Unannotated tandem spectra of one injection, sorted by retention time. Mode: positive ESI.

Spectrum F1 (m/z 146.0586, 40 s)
83.0818 7
100.1084 12
100.1230 8
101.1173 9
112.1025 5
120.0452 7
121.9655 9
122.0161 5
124.0503 8
127.0332 5
128.0460 12
129.0554 7
131.0241 9
146.0586 100

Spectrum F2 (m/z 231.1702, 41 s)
84.0819 7
85.0645 4
86.0942 43
87.1008 5
112.0697 2
120.0872 3
129.1036 12
130.0842 3
147.1091 11
158.1175 4
164.9116 3
184.1294 3
213.1610 4
214.1028 3
214.1503 6
229.0722 3
229.1570 7
231.1711 100

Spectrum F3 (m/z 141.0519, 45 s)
79.0193 27
83.0500 9
88.0216 100
89.0178 8
97.0270 58
97.0550 6
97.9914 22
98.9747 7
99.0523 11
99.9758 6
100.0223 9
109.0268 8
113.9616 11
116.0032 25
124.0496 11
124.0722 7
130.0307 11
141.0522 7

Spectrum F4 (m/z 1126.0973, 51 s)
117.0536 3
146.0603 23
147.0595 7
159.0921 13
170.0610 8
188.0689 100
189.0749 7
205.0976 98
206.1007 21
341.9265 4
433.9429 4
545.9485 6
789.9861 4
922.0126 55
923.0107 15

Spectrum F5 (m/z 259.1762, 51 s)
86.0960 10
111.0294 8
112.0402 13
114.0884 9
115.0890 14
118.0626 15
124.0501 11
131.1045 10
159.0999 8
171.0298 9
175.1306 14
198.1149 13
205.2014 13
242.1561 12
243.1552 26
259.1769 100

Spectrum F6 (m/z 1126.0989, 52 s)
115.0545 3
132.0796 6
146.0595 30
159.0906 4
170.0612 7
188.0693 100
189.0753 8
205.0969 60
206.1004 21
207.1022 5
247.9343 5
337.9451 4
565.9644 4
789.9966 5
922.0044 44
923.0374 6

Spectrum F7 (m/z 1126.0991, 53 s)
118.0640 14
119.0709 4
146.0603 27
159.0912 6
188.0703 100
189.0688 8
205.0463 4
205.0961 97
206.0994 13
229.9220 3
247.9334 4
254.9730 4
358.9382 3
431.9457 4
677.9724 6
922.0108 42
922.9969 7
923.0458 6

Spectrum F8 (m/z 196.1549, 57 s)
84.0798 11
105.0664 11
113.0799 6
123.0793 11
142.0860 11
143.9703 9
168.0940 9
177.1043 9
177.1482 10
178.1871 11
181.0657 17
188.9791 13
196.1551 100

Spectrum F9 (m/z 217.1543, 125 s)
105.0360 6
110.0691 7
118.0825 7
122.0692 7
124.0747 9
126.0387 6
128.9527 6
138.0594 10
143.1148 7
147.0469 8
151.9194 12
153.0036 7
154.0646 7
158.0866 7
164.1522 7
172.1315 8
189.0509 6
217.1538 100

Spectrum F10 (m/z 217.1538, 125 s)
82.0675 6
105.0276 5
118.0873 11
143.0479 6
148.0168 6
151.9484 8
159.0027 6
167.9682 3
170.0459 11
170.0812 5
171.1503 10
173.0575 6
177.0067 5
193.1446 6
199.1291 7
203.1408 8
209.0281 7
217.1555 100

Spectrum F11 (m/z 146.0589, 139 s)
84.0806 10
91.0548 13
103.0486 7
116.0278 11
117.0577 13
118.0668 20
125.0893 12
128.0503 68
130.0255 5
130.0528 8
146.0612 100

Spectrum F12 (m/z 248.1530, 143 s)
84.0791 23
104.0593 6
112.1089 12
119.0480 8
120.0554 8
131.0490 9
155.1180 36
156.1197 6
181.0680 8
182.0685 6
210.0681 8
225.0912 100
226.0939 14
227.0981 7
227.1483 9
229.2024 44
230.2014 8
248.1529 71

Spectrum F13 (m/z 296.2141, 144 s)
84.0813 7
91.0554 8
101.0453 7
111.0446 6
117.0556 6
127.0553 7
136.0745 100
138.0666 7
158.1173 10
166.0865 6
183.1177 6
200.1112 9
210.0788 7
212.0731 6
213.0937 6
248.1483 6
265.1357 7
296.2167 76

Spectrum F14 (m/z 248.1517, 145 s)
84.0805 6
103.0524 3
112.1101 8
119.0480 4
129.1371 3
155.1169 10
203.2225 3
212.1749 6
218.1338 3
225.0902 74
226.0948 13
227.1460 8
229.2013 36
230.2035 7
239.1062 3
240.1408 10
248.1517 100

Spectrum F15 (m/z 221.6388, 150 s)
85.0294 3
93.0714 3
107.0481 100
108.0514 3
120.0125 3
121.0642 15
158.0628 5
171.1455 4
176.0611 5
192.1001 3
201.1016 5
204.0677 6
206.1190 32
207.1162 8

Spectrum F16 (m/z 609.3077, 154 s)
86.0888 11
129.1086 10
133.1023 9
137.0703 9
173.0289 9
177.1105 9
188.1175 10
191.0103 10
200.1382 9
240.0969 12
286.0348 9
298.1212 9
324.1171 11
358.1439 13
556.9962 11
574.2936 9
606.3220 10
609.3077 100

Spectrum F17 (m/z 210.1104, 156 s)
107.0804 5
121.0616 12
124.1227 10
131.0835 9
134.0763 7
150.0668 12
167.1135 10
175.0930 11
191.0677 8
193.1215 11
210.1120 100

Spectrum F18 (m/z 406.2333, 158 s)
86.0980 3
108.0798 3
124.0733 2
150.0920 3
168.1019 5
176.0898 2
193.0962 3
194.1052 3
221.1298 2
245.1273 4
246.0999 2
263.1376 7
280.1398 6
281.1479 8
381.1232 2
404.2022 20
404.7054 9
406.2343 100

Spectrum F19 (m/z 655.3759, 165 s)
89.0588 94
133.0876 100
139.0049 19
164.0336 34
177.1094 22
227.1216 34
239.0825 21
249.1327 20
255.0802 23
396.1558 24
404.6816 22
416.1956 21
517.2535 22
570.6999 26
652.2634 26
652.2928 26
652.3369 94
653.3504 24

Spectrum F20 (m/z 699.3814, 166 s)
89.0579 100
127.0736 24
133.0866 46
175.0954 22
177.1124 29
195.1209 21
207.0540 19
221.1327 19
231.0611 18
243.1165 20
283.1790 32
305.1570 35
393.2030 24
437.2316 19
481.2619 35
696.3718 61
696.8753 54
697.3746 23

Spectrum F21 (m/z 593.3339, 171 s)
166.0846 2
196.0981 2
210.1146 3
211.1226 8
212.1304 3
225.1381 4
269.1278 3
271.1426 3
285.1599 8
343.1648 36
344.1721 30
345.1792 15
346.1847 2
468.2505 8
469.2551 8
470.2657 6
591.3172 21
593.3339 100

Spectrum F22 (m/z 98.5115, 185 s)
77.9970 13
80.0674 5
87.0038 25
96.0089 100
97.0090 16

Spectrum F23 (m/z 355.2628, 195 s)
81.0702 71
114.1271 52
121.1049 79
133.0994 96
147.1109 59
149.1322 97
159.1121 88
161.1281 49
173.9800 48
174.1470 53
177.1217 58
205.1175 47
221.1600 56
235.1711 100
243.2110 53
247.1673 67
287.1518 48
355.2669 60

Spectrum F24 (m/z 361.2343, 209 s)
157.0160 2
162.1258 3
223.1521 2
229.1441 2
273.2502 2
292.2272 2
327.1344 2
359.2201 56
361.2346 100

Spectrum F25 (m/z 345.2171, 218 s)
117.0561 3
146.0616 9
147.0523 8
156.0773 3
158.0937 3
170.0597 3
183.0665 3
184.0789 4
185.0711 2
188.0870 2
200.0930 3
206.0685 4
219.0769 6
284.2017 4
285.1966 18
286.2035 3
327.2065 3
345.2177 100

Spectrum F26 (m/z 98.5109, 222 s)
87.0001 7
87.5019 13
96.0076 100
96.5296 10
98.5112 41

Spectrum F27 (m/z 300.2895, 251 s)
95.0843 4
135.1178 4
250.2559 5
264.2659 6
280.2624 100
281.2672 25
282.2792 67
283.2833 8
298.2739 9
300.2912 72

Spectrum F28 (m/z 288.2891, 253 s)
75.0430 8
81.0636 9
95.0756 8
95.0973 11
97.1084 11
169.0150 8
172.1526 11
184.9531 9
240.2712 23
251.2361 8
252.1237 10
252.2727 9
261.2417 10
268.2530 10
270.1584 9
270.2803 100
271.2813 44
288.2917 89

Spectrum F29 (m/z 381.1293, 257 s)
93.0684 3
112.1098 4
130.1037 3
131.0821 4
147.1238 5
159.1137 4
191.8585 5
219.0280 5
233.0394 4
276.1522 3
305.2998 6
309.3123 3
346.2477 3
347.2983 6
379.1741 3
379.3289 3
379.3681 3
381.1302 100

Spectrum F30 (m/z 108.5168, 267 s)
86.0040 24
87.0015 57
96.0092 100
97.0093 30
98.0132 23
105.0133 23

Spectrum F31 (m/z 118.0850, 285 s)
100.0896 6
118.0843 100

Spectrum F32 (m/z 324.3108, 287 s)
85.0501 10
96.0821 6
129.0387 5
130.0764 4
137.1086 7
167.0349 13
177.0210 6
212.2397 11
228.0347 6
240.2683 23
242.2763 4
266.2787 9
278.9863 5
282.2812 14
296.1835 9
309.2974 6
310.3142 19
324.3091 100

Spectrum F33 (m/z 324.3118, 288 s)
85.0489 9
88.0844 4
109.1046 5
134.0943 6
150.8997 6
203.1091 6
207.1814 5
208.2048 4
240.2673 11
240.3011 5
265.2557 4
282.2233 5
301.1111 5
305.2894 4
307.2870 5
308.2946 11
310.2991 3
324.3127 100

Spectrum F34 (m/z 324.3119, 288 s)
85.0549 4
107.0915 4
113.0511 5
126.9469 3
149.0740 3
155.1085 4
213.0513 4
223.0787 6
240.2740 4
241.2751 3
248.2411 4
266.2897 4
282.2941 6
285.9842 4
295.1708 4
303.2908 3
307.2975 5
324.3103 100

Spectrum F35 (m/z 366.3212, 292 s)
113.0822 13
123.0429 6
154.0829 11
181.0949 8
194.1700 5
212.2324 7
226.2529 12
239.0766 8
243.2017 5
252.1818 6
284.7111 8
296.2665 8
305.3002 7
339.7916 9
347.2801 6
349.2779 9
364.2868 9
366.3216 100

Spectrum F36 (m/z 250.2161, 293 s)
76.0644 5
83.0834 8
149.1188 7
166.1215 7
171.1555 5
174.1481 4
187.1460 4
191.1804 3
206.2007 3
227.0615 4
227.2131 100
228.2198 4
236.2118 10
239.1719 5
242.2059 4
247.7309 5
248.2358 9
250.2181 79

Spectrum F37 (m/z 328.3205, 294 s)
80.0626 6
81.0685 14
95.0859 8
103.0548 4
123.1140 5
159.1052 6
194.0388 9
233.2126 6
274.1889 5
292.3023 8
296.7510 5
307.2490 9
309.8806 5
310.3118 100
311.3135 50
312.3142 6
321.8765 6
328.3231 80

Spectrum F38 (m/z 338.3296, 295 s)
74.9519 5
88.0864 10
113.0793 11
122.0065 6
143.0448 6
187.1283 5
197.0241 6
226.2529 10
227.9772 5
254.2840 5
268.2774 17
270.0922 5
280.2931 5
292.2983 5
305.2312 10
319.3157 7
322.3227 8
338.3308 100

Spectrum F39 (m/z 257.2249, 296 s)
96.0790 5
234.2223 100
235.2252 8
243.2276 5
243.7275 4
254.7333 4
257.2253 32

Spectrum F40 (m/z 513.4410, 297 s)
108.9565 3
180.1355 3
192.1371 10
206.1529 3
208.1756 3
237.1576 3
323.1654 4
376.1710 4
378.1809 10
379.1836 3
392.2043 7
452.2250 8
453.4386 4
454.2220 3
468.4213 23
469.4305 13
511.2331 28
513.4449 100

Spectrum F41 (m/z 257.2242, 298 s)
96.0796 4
234.2215 100
235.2242 7
243.2269 7
257.2239 30

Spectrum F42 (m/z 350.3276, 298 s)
81.0636 6
82.0660 6
123.1148 7
150.1077 9
168.0899 5
191.1433 5
195.1555 9
211.1431 7
216.9993 6
266.1288 5
266.2856 14
267.2835 8
306.2326 5
308.2992 5
331.3114 14
334.0854 5
334.2967 5
350.3300 100

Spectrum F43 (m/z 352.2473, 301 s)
84.0800 10
93.0713 12
123.0879 11
163.0924 10
245.0876 8
266.2879 10
275.2491 11
277.2124 9
278.0948 9
292.2205 8
308.3138 10
310.9675 9
324.2680 9
334.2770 11
344.1808 9
350.2763 10
350.3307 69
352.2480 100

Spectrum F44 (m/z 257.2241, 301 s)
90.0803 6
96.0807 10
103.0884 3
234.2220 100
257.2246 3

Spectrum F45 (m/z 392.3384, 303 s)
80.9474 6
83.0853 10
95.0476 7
113.0837 14
122.0875 9
123.0689 7
130.1100 23
156.0733 7
181.0998 7
253.2671 7
313.1101 7
327.1091 9
333.2851 9
353.1764 9
354.1766 7
369.1288 7
380.0390 7
392.3395 100

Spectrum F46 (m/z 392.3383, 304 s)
98.0695 8
113.0809 11
130.1014 8
137.1048 12
138.1164 9
145.0189 9
181.0978 15
182.1024 8
203.9954 9
252.2664 8
259.0637 9
262.2370 8
273.1022 8
332.3205 9
357.1792 8
373.3219 19
390.3065 12
392.3388 100

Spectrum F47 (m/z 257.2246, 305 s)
84.0786 11
90.0783 6
96.0809 14
103.0909 5
107.0833 4
123.1142 4
157.1346 5
234.2208 100
235.2303 10
243.2283 6
243.7261 9

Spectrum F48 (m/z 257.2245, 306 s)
84.0798 4
90.0779 11
96.0815 17
103.0895 5
125.1297 3
164.1416 6
234.2208 100
235.2271 17
243.7260 5
244.7337 3
251.1566 3
254.7468 4
255.2326 5

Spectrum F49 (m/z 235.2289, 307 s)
83.0858 18
84.0710 12
91.0663 7
91.0886 21
97.0845 14
113.0816 9
137.1287 7
149.1330 12
150.1237 9
152.9328 10
158.1434 10
164.1381 16
176.1447 10
190.1589 13
193.1775 12
204.1689 8
212.9523 8
235.2281 100

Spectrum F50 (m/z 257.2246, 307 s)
79.0464 3
83.0864 5
90.0804 7
96.0784 9
103.0771 4
103.0860 5
109.1002 3
116.9860 3
158.1387 3
159.1212 3
214.9851 3
218.0783 9
229.1653 4
234.2218 100
235.2262 9
235.7319 10
243.2273 10
257.2238 7

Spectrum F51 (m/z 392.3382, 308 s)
88.0837 12
95.0853 22
113.0801 20
127.0359 14
130.1083 11
149.1145 15
149.1361 13
176.0629 11
181.0683 11
181.0954 12
185.1318 13
233.1110 11
242.0684 12
252.2681 33
256.1186 12
332.3222 21
340.7671 13
392.3387 100

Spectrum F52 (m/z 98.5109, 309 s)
87.0047 67
88.0035 18
90.0581 10
90.9434 5
96.0079 100
97.0060 22

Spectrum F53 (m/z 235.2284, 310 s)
81.0653 9
91.0500 11
91.0857 9
97.0851 12
120.0737 10
122.0948 8
134.0611 10
138.1248 10
150.9709 11
159.1159 11
164.1467 13
172.9528 14
176.0288 8
176.1411 10
190.1469 10
206.9906 15
209.1961 8
235.2281 100

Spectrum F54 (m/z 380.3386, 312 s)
98.9736 1
102.0665 2
113.0818 16
114.0849 2
125.1112 2
235.0996 3
240.2696 12
281.2972 2
307.2835 3
310.2841 3
355.1962 3
356.2038 2
361.3087 2
363.3370 7
364.3442 3
378.3234 6
378.3604 2
380.3380 100

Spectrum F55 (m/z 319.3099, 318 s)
103.1172 5
109.0721 4
116.0703 5
135.0865 6
135.1178 6
143.9237 5
144.1133 8
149.0147 6
165.0927 4
168.1216 5
192.0189 3
233.2198 4
258.1110 4
272.2307 5
289.1213 8
301.7574 9
308.0840 4
319.3094 100

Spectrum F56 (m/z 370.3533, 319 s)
81.0651 4
85.0478 4
88.0778 4
96.0596 4
97.0943 4
113.0805 32
130.1070 100
131.1039 6
205.1952 5
240.2725 5
247.1334 6
264.2839 11
265.1728 4
284.9297 4
324.3065 4
341.2719 6
353.2663 5
368.2654 4

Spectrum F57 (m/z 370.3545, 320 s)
84.0836 5
88.0877 5
107.0860 5
113.0811 35
114.0861 4
129.0815 4
130.1078 100
131.1116 9
133.0847 4
181.0495 4
199.0192 4
217.1957 4
240.2626 4
264.2700 7
309.1950 4
322.2949 5
350.3386 6
370.3514 14

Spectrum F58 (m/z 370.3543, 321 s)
113.0807 25
130.1072 100
131.1090 5
240.2687 11
264.2747 5
265.2667 3
352.3190 4
352.3524 3
355.2672 4
360.7626 4
370.3542 55

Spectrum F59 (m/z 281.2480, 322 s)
81.0320 9
83.0851 8
84.0864 9
93.0699 5
95.0858 6
96.0702 7
109.1000 6
147.1131 5
189.0425 6
193.1722 6
209.1965 11
214.1107 5
236.7411 11
239.0912 8
247.2506 7
252.2725 4
279.2898 6
281.2495 100

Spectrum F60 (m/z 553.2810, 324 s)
364.1676 10
393.2090 10
394.2162 13
407.2287 16
408.1940 7
419.2126 7
421.2023 22
422.2142 10
451.2441 8
453.2672 11
454.2683 11
465.2415 7
466.2386 7
480.2166 7
509.2625 12
526.2825 11
548.8735 7
553.2836 100

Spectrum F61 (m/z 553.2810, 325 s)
115.9601 26
339.1776 16
355.2784 25
363.1738 15
364.1689 18
380.1945 16
389.1763 18
409.2460 20
435.2126 22
435.2458 17
451.2462 35
458.1455 23
481.2425 17
509.2578 23
525.2560 17
525.2843 34
551.3533 31
553.2831 100

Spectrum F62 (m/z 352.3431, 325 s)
83.0867 2
84.0781 3
113.0795 9
160.9759 1
185.0506 1
240.2654 11
240.7370 1
241.2705 2
248.2440 1
257.2682 1
268.2997 7
282.2923 4
293.2959 2
294.2936 1
307.2811 4
334.6516 1
350.3234 2
352.3442 100

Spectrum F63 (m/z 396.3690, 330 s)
88.0855 3
113.0816 22
130.1081 100
131.1092 6
266.2808 8
350.3454 3
355.1940 8
394.3526 3
396.3694 23

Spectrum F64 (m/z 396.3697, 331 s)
88.0851 4
113.0807 25
130.1076 100
131.1096 11
266.2842 13
378.3511 3
394.3498 3
396.3693 38

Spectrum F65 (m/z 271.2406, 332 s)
96.0791 5
248.2374 100
248.7391 38
249.2428 8
257.2419 5
257.7451 3
271.2409 24

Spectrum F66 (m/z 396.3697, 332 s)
113.0804 27
124.1092 4
130.1056 100
131.1107 5
142.9809 6
171.1207 5
189.1284 6
193.0029 7
215.0167 5
254.2819 20
270.2214 5
281.3028 5
287.0653 6
299.1130 5
350.3425 9
378.3581 5
394.3541 51
396.3714 29

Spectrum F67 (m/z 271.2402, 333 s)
83.0724 11
83.0878 29
84.0791 16
96.0776 9
128.9648 14
129.0726 9
130.0797 10
135.1093 12
191.1691 10
194.1501 9
206.1820 8
233.8994 11
247.2227 8
248.2360 100
248.7380 46
249.2489 17
257.2007 9
257.2454 14

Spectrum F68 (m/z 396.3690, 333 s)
85.0513 5
113.0822 34
130.1077 65
131.1112 7
254.2839 7
266.2787 8
350.3419 5
394.3542 100
396.3658 8

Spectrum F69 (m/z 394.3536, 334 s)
85.0526 4
95.0603 3
96.0550 4
113.0817 36
130.1088 22
131.1129 4
171.9743 3
212.0052 3
254.2833 13
255.2835 4
322.2857 4
334.3276 3
347.2760 3
350.3407 4
378.3504 4
379.1667 3
392.3411 11
394.3521 100

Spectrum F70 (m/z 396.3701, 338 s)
85.0515 9
86.0942 8
88.0850 20
113.0806 53
130.1080 100
131.1071 7
143.0577 6
157.0716 7
184.1613 5
201.0659 5
238.0851 5
266.2789 11
338.0563 5
350.3471 7
365.0769 5
379.3376 7
386.2735 5
394.3478 32

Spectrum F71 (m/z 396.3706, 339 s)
85.0442 7
113.0795 25
114.0865 5
123.0730 6
130.1085 100
131.1123 6
168.0795 5
245.2209 5
254.2843 9
259.9325 5
266.2871 6
288.1465 5
292.3017 4
324.2885 6
350.3337 5
351.3502 7
394.3539 35
396.3731 17

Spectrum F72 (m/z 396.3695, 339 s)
85.0503 4
113.0814 6
120.0794 4
130.1074 100
231.1201 4
254.2362 5
254.2850 7
255.2791 6
269.1599 4
284.0937 4
301.1455 3
329.1897 4
347.2145 5
350.3365 4
375.2011 4
380.3306 5
394.2774 4
394.3582 21

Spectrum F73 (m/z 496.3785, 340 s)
119.0698 13
157.0900 4
160.1115 4
194.1048 4
198.0880 6
199.1151 6
214.0826 4
248.1111 4
324.1964 6
350.2085 6
408.3623 4
450.3685 5
463.3360 5
478.3682 85
479.3726 30
480.3342 5
494.3675 24
496.3780 100

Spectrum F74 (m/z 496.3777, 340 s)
130.1134 5
185.0890 5
198.0885 5
200.0763 5
279.2263 5
286.2163 5
334.1827 6
334.2177 6
373.1862 6
449.3574 8
462.3340 7
463.3578 7
478.3685 66
478.4199 6
479.3748 37
479.4338 5
494.3640 11
496.3763 100

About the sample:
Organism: Homo sapiens
Instrument: maXis
Clinical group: healthy
Method: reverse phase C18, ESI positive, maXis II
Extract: methanol-water (1:1)
Material: feces
Project: twin study
